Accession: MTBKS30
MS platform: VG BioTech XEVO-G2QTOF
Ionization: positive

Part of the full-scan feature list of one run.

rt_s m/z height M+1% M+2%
344 1089.487 8.1e2 - -
344 549.329 7.1e2 - -
344 231.048 5.5e2 - -
344 520.281 4.4e2 - -
346 281.153 7.1e2 - -
346 1351.618 6.6e2 - -
346 459.311 3.9e2 - -
346 532.318 2.5e2 - -
347 1352.596 4.2e2 - -
347 1333.604 3.6e2 57 -
347 483.235 3.2e2 - -
347 161.131 2.4e2 - -
347 1185.459 1.9e2 - -
350 973.529 7.1e2 - -
350 765.377 6.8e2 - -
350 513.195 6.4e2 - -
350 991.530 5.6e2 - -
350 151.076 5.3e2 - -
350 107.086 4.3e2 - -
350 1009.550 2.3e2 - -
350 109.064 2.0e2 - -
350 737.313 1.3e2 - -
352 1169.963 8.2e2 75 -
352 974.518 4.8e2 - -
352 525.223 2.6e2 - -
352 1093.515 2.5e2 - -
352 605.181 2.0e2 - -
352 584.248 1.8e2 - -
353 471.272 8.4e2 - -
353 450.232 7.3e2 - -
353 602.266 7.3e2 - -
353 630.293 5.0e2 - -
353 266.162 2.6e2 - -
355 265.159 7.8e2 - -
355 623.185 6.6e2 - -
355 267.179 2.6e2 - -
355 992.551 2.0e2 - -
358 505.300 1.5e2 - -
359 502.276 8.3e2 46 -
359 535.285 4.6e2 - -
359 135.080 1.7e2 - -
360 459.314 5.8e2 - -
360 703.326 4.3e2 - -
360 733.376 2.3e2 - -
360 190.954 2.0e2 - -
360 836.395 1.9e2 - -
360 547.307 1.7e2 - -
360 439.278 5.7e2 - -
360 231.053 2.4e2 - -
360 535.309 1.7e2 - -
360 707.352 1.6e2 - -
360 175.149 1.4e2 - -
361 441.292 6.0e2 - -
361 525.239 2.7e2 - -
361 153.125 2.1e2 - -
361 588.345 2.0e2 - -
361 765.365 2.0e2 - -
361 550.333 1.6e2 - -
361 605.243 1.3e2 - -
362 431.223 6.2e2 - -
362 587.334 5.5e2 - -
362 546.300 3.9e2 - -
362 989.511 3.8e2 - -
362 290.603 3.5e2 - -
362 312.122 2.8e2 - -
362 147.119 2.4e2 - -
362 534.226 2.1e2 - -
364 133.100 8.5e2 - -
364 175.110 4.1e2 - -
364 609.264 2.7e2 - -
364 1027.482 2.1e2 - -
366 558.292 6.9e2 - -
366 151.110 6.1e2 - -
366 549.318 3.3e2 - -
366 155.069 2.8e2 - -
366 435.245 2.0e2 - -
366 147.930 1.7e2 - -
366 560.288 1.7e2 - -
366 737.349 1.6e2 - -
366 731.309 1.5e2 - -
366 149.931 1.5e2 - -
366 1023.533 1.5e2 - -
366 546.313 3.3e2 - -
366 713.314 2.1e2 - -
366 543.270 1.9e2 - -
366 1104.850 1.6e2 - -
366 102.013 1.5e2 - -
366 119.085 1.5e2 - -
366 139.988 1.4e2 - -
366 603.346 1.3e2 - -
367 521.288 3.1e2 - -
367 299.173 2.8e2 - -
367 535.244 2.5e2 - -
367 523.204 2.2e2 - -
367 161.133 1.6e2 - -
367 186.958 1.5e2 - -
367 537.249 1.3e2 - -
367 204.178 2.2e2 - -
367 554.259 1.8e2 - -
367 719.325 1.6e2 - -
367 90.506 1.3e2 - -
367 525.216 3.3e2 - -
367 609.275 2.7e2 - -
367 1104.587 2.5e2 - -
367 219.172 2.5e2 - -
367 465.223 1.7e2 - -
368 158.961 5.7e2 - -
368 1104.345 2.8e2 - -
368 565.206 2.4e2 - -
368 470.277 1.7e2 - -
368 701.309 1.6e2 - -
368 249.058 1.4e2 - -
368 467.228 7.3e2 - -
368 523.196 3.2e2 - -
368 990.551 2.6e2 - -
368 159.115 2.6e2 - -
368 130.967 2.0e2 - -
368 135.082 1.6e2 - -
368 571.337 1.5e2 - -
369 532.330 5.6e2 - -
369 309.183 3.4e2 - -
369 674.293 2.4e2 - -
369 145.100 1.9e2 - -
370 532.323 4.6e2 - -
370 158.002 4.0e2 - -
370 488.201 2.7e2 - -
370 533.222 2.6e2 - -
370 109.100 2.0e2 - -
370 583.213 2.0e2 - -
370 169.977 1.9e2 - -
370 130.007 1.9e2 - -
370 488.214 4.3e2 - -
370 483.230 4.2e2 - -
370 687.328 3.7e2 - -
370 569.250 3.5e2 - -
370 407.284 3.4e2 - -
370 441.288 2.0e2 - -
370 626.269 1.5e2 - -
371 441.302 6.8e2 - -
371 487.268 4.0e2 - -
371 503.266 1.8e2 - -
371 546.276 1.6e2 - -
372 423.289 5.5e2 - -
372 505.224 3.2e2 - -
372 379.336 2.8e2 - -
372 625.252 2.1e2 - -
372 377.180 1.6e2 - -
372 1074.507 1.4e2 - -
374 535.238 8.3e2 - -
374 517.222 3.6e2 - -
374 407.302 3.3e2 - -
374 553.234 3.0e2 - -
374 301.180 3.0e2 - -
374 468.253 2.2e2 - -
374 169.121 2.1e2 - -
374 567.287 1.6e2 - -
374 553.249 7.6e2 20 -
374 615.311 6.4e2 - -
374 437.269 6.2e2 - -
374 1071.504 4.8e2 - -
374 455.279 3.9e2 - -
374 545.252 2.8e2 - -
374 411.327 2.6e2 - -
374 439.291 2.5e2 - -
374 583.227 2.5e2 - -
374 217.197 2.0e2 - -
374 471.247 1.9e2 - -
374 509.237 1.9e2 - -
374 473.282 1.7e2 - -
374 130.010 1.7e2 - -
374 1005.542 1.6e2 - -
374 285.185 1.4e2 - -
375 1057.514 7.7e2 - -
375 525.206 3.5e2 - -
375 530.306 2.7e2 - -
375 535.209 2.2e2 - -
375 1073.510 2.2e2 - -
375 255.200 2.0e2 - -
375 1139.498 1.8e2 - -
375 425.155 1.7e2 - -
375 121.099 1.4e2 - -
376 533.219 6.8e2 - -
376 435.260 6.3e2 - -
376 267.170 4.6e2 - -
376 1138.472 4.2e2 - -
376 532.308 3.1e2 - -
376 468.241 2.5e2 - -
376 1104.600 2.0e2 - -
376 1055.510 2.0e2 - -
376 433.218 1.8e2 - -
376 487.276 1.7e2 - -
376 125.059 1.5e2 - -
376 123.080 7.4e2 - -
376 449.225 4.6e2 31 -
376 535.291 4.1e2 47 -
376 504.292 3.5e2 - -
376 205.194 3.5e2 - -
376 231.049 3.5e2 - -
376 517.278 2.8e2 - -
376 127.038 2.8e2 - -
376 175.146 1.6e2 - -
377 435.242 4.0e2 - -
377 1039.496 2.6e2 - -
377 602.313 2.4e2 - -
377 147.117 1.9e2 - -
377 281.151 1.8e2 - -
377 189.161 1.8e2 - -
377 163.148 1.8e2 - -
377 1131.491 1.5e2 - -
377 243.209 5.3e2 - -
377 609.269 5.1e2 25 -
377 241.217 5.1e2 - -
377 535.284 4.8e2 - -
377 433.233 3.5e2 - -
377 489.269 3.3e2 - -
377 588.339 2.8e2 37 -
377 135.116 2.8e2 - -
377 568.240 2.4e2 - -
377 109.027 1.6e2 - -
377 167.142 1.5e2 - -
378 363.122 2.5e2 - -
378 677.205 2.3e2 - -
378 173.133 2.1e2 - -
378 588.327 1.4e2 - -
378 158.006 3.2e2 - -
378 1023.784 2.0e2 - -
378 535.229 2.0e2 - -
378 607.230 1.4e2 - -
378 95.085 1.3e2 - -
379 113.096 2.3e2 - -
379 531.196 1.9e2 - -
379 548.203 1.7e2 - -
379 1104.835 1.6e2 - -
379 163.039 1.5e2 - -
379 506.189 1.5e2 - -
379 423.285 3.0e2 - -
379 560.301 2.4e2 - -
379 511.261 1.5e2 - -
379 568.213 1.5e2 - -
379 609.254 1.4e2 - -
379 499.247 1.3e2 - -
380 571.364 2.5e2 - -
380 169.121 2.3e2 - -
380 186.957 2.2e2 - -
380 669.259 1.6e2 - -
381 141.090 3.3e2 - -
381 425.268 3.1e2 - -
381 151.075 2.3e2 - -
381 528.251 2.2e2 - -
381 139.986 2.2e2 - -
381 187.099 2.1e2 - -
381 268.170 1.9e2 - -
381 751.433 1.8e2 - -
381 90.504 1.6e2 - -
381 691.360 1.4e2 - -
382 543.242 5.7e2 - -
382 648.334 5.5e2 44 -
382 311.198 2.6e2 - -
382 128.952 2.2e2 - -
382 527.255 1.7e2 - -
382 535.355 1.7e2 - -
383 393.175 3.6e2 - -
383 123.082 3.2e2 - -
383 992.564 2.5e2 - -
383 169.979 2.3e2 - -
383 266.167 2.0e2 - -
383 153.124 1.6e2 - -
383 249.165 1.6e2 - -
383 109.101 1.5e2 - -
384 269.188 4.8e2 - -
384 415.218 3.3e2 - -
384 1013.484 3.2e2 - -
384 149.929 2.4e2 - -
384 689.353 2.1e2 - -
385 525.227 7.6e2 - -
385 505.298 5.4e2 - -
385 467.234 3.1e2 - -
385 533.339 3.1e2 - -
385 185.080 2.3e2 - -
385 359.161 1.9e2 - -
385 171.141 1.4e2 - -
385 597.299 1.4e2 - -
386 533.218 5.8e2 - -
386 532.316 4.2e2 - -
386 533.328 3.1e2 - -
386 135.079 2.8e2 - -
386 609.263 2.6e2 - -
386 143.039 1.7e2 - -
386 135.118 1.5e2 - -
387 625.250 5.3e2 - -
387 149.132 1.7e2 - -
387 399.224 1.4e2 - -
387 273.217 3.3e2 - -
387 525.268 2.7e2 - -
387 255.214 2.6e2 - -
387 449.242 1.7e2 - -
387 518.311 1.7e2 - -
388 405.277 6.8e2 - -
388 409.310 5.4e2 - -
388 443.320 3.2e2 - -
388 441.299 8.0e2 - -
388 158.002 6.0e2 - -
388 603.357 3.4e2 - -
388 221.193 2.6e2 - -
388 604.344 1.6e2 - -
388 359.169 1.6e2 - -
390 709.373 8.5e2 53 -
390 407.294 5.4e2 - -
390 1105.093 1.5e2 - -
390 545.273 1.5e2 - -
390 709.391 4.7e2 - -
390 426.312 4.7e2 - -
390 705.349 3.0e2 - -
390 121.064 1.4e2 - -
391 1015.523 8.2e2 - -
391 534.339 7.4e2 - -
391 171.101 6.4e2 - -
391 751.394 5.2e2 - -
391 268.178 5.0e2 - -
391 959.544 2.7e2 - -
391 153.128 2.5e2 - -
391 1033.510 1.6e2 - -
391 235.169 1.5e2 - -
391 511.252 1.3e2 - -
392 527.234 7.9e2 - -
392 284.615 4.5e2 - -
392 692.376 4.2e2 - -
392 487.262 3.8e2 - -
392 999.551 3.5e2 - -
392 923.517 3.3e2 - -
392 517.234 1.8e2 - -
393 561.253 8.0e2 30 -
393 527.241 7.5e2 - -
393 277.219 2.8e2 - -
393 523.197 2.1e2 - -
393 111.519 2.0e2 - -
393 135.077 1.8e2 - -
393 219.175 1.7e2 - -
394 959.572 3.4e2 - -
394 287.238 2.8e2 - -
394 516.345 2.5e2 - -
394 924.536 2.1e2 - -
394 517.337 2.0e2 - -
394 509.230 5.7e2 49 -
394 661.247 2.8e2 46 -
394 489.282 1.9e2 - -
394 147.113 1.9e2 - -
395 502.280 2.2e2 - -
395 130.007 2.0e2 - -
395 285.180 1.9e2 - -
395 975.544 1.5e2 - -
395 426.301 1.4e2 - -
396 472.274 4.3e2 43 -
396 449.238 3.4e2 - -
396 110.020 2.9e2 - -
396 415.223 2.2e2 - -
396 377.186 4.8e2 - -
396 580.283 4.5e2 - -
396 425.311 3.3e2 - -
396 449.224 2.8e2 - -
396 188.957 2.0e2 - -
396 113.017 1.4e2 - -
396 583.225 1.4e2 - -
398 439.292 4.2e2 - -
398 546.249 1.7e2 - -
398 139.991 1.5e2 - -
398 156.990 1.3e2 - -
398 433.238 7.4e2 - -
398 465.225 5.5e2 - -
398 545.261 4.8e2 - -
398 359.165 1.9e2 - -
398 163.037 1.8e2 - -
398 231.056 1.8e2 - -
398 112.519 1.8e2 - -
398 186.982 1.7e2 - -
399 507.218 7.2e2 - -
399 514.316 3.6e2 - -
399 580.307 3.5e2 - -
399 135.081 2.0e2 - -
399 171.136 1.8e2 - -
399 159.118 1.3e2 - -
399 171.148 1.8e2 - -
399 506.303 1.7e2 - -
400 147.117 8.3e2 - -
400 201.163 7.0e2 - -
400 135.118 3.6e2 - -
400 95.087 1.4e2 - -
400 130.050 1.3e2 - -
401 121.101 7.0e2 - -
401 161.131 5.6e2 - -
401 175.147 5.2e2 - -
401 285.185 4.7e2 - -
401 149.132 4.1e2 - -
401 159.114 3.4e2 - -
401 133.101 3.3e2 - -
401 123.116 3.1e2 - -
401 588.342 2.8e2 - -
401 145.100 1.9e2 - -
401 147.929 1.5e2 - -
402 788.349 6.7e2 - -
